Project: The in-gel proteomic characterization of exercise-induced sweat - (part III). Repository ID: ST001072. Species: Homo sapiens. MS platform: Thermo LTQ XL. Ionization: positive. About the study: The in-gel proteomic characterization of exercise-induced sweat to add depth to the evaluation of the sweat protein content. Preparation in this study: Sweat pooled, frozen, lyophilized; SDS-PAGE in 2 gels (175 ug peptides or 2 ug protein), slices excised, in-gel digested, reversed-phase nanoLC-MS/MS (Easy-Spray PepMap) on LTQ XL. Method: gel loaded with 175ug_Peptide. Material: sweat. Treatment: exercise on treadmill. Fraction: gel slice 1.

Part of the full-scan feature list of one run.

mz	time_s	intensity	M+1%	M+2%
604.219	1116	6.7e3	-	-
538.316	1119	1.3e4	-	-
640.196	1119	3.4e3	-	-
695.271	1119	2.9e3	-	-
478.265	1119	2.6e3	-	-
361.026	1119	2.6e3	-	-
376.888	1124	3.5e3	-	-
814.369	1126	7.9e3	86	-
438.251	1126	5.5e3	-	-
461.273	1126	5.1e3	-	-
530.234	1130	6.5e3	-	-
360.915	1130	4.8e3	-	-
568.182	1134	3.6e3	-	-
749.795	1141	1.3e4	60	-
361.155	1141	1.3e4	-	-
536.214	1141	1.3e4	-	-
823.327	1141	1.2e4	-	-
952.370	1141	1.2e4	-	-
1498.582	1141	8.8e3	46	-
665.258	1141	8.1e3	-	-
403.147	1141	6.6e3	-	-
385.136	1141	5.4e3	-	-
1160.413	1141	4.3e3	-	-
547.220	1141	3.8e3	-	-
570.827	1141	3.4e3	-	-
757.168	1141	2.6e3	-	-
961.461	1151	9.1e3	-	-
432.192	1151	5.5e3	-	-
768.767	1151	4.7e3	-	-
771.777	1151	4.5e3	-	-
673.390	1151	4.2e3	-	-
568.243	1151	3.6e3	-	-
690.830	1151	3.4e3	-	-
1150.447	1151	3.4e3	-	-
897.494	1151	3.1e3	-	-
760.786	1160	5.9e3	74	-
846.433	1160	2.5e3	-	-
875.512	1165	1.4e4	-	-
509.218	1165	6.5e3	-	-
516.315	1171	3.9e3	-	-
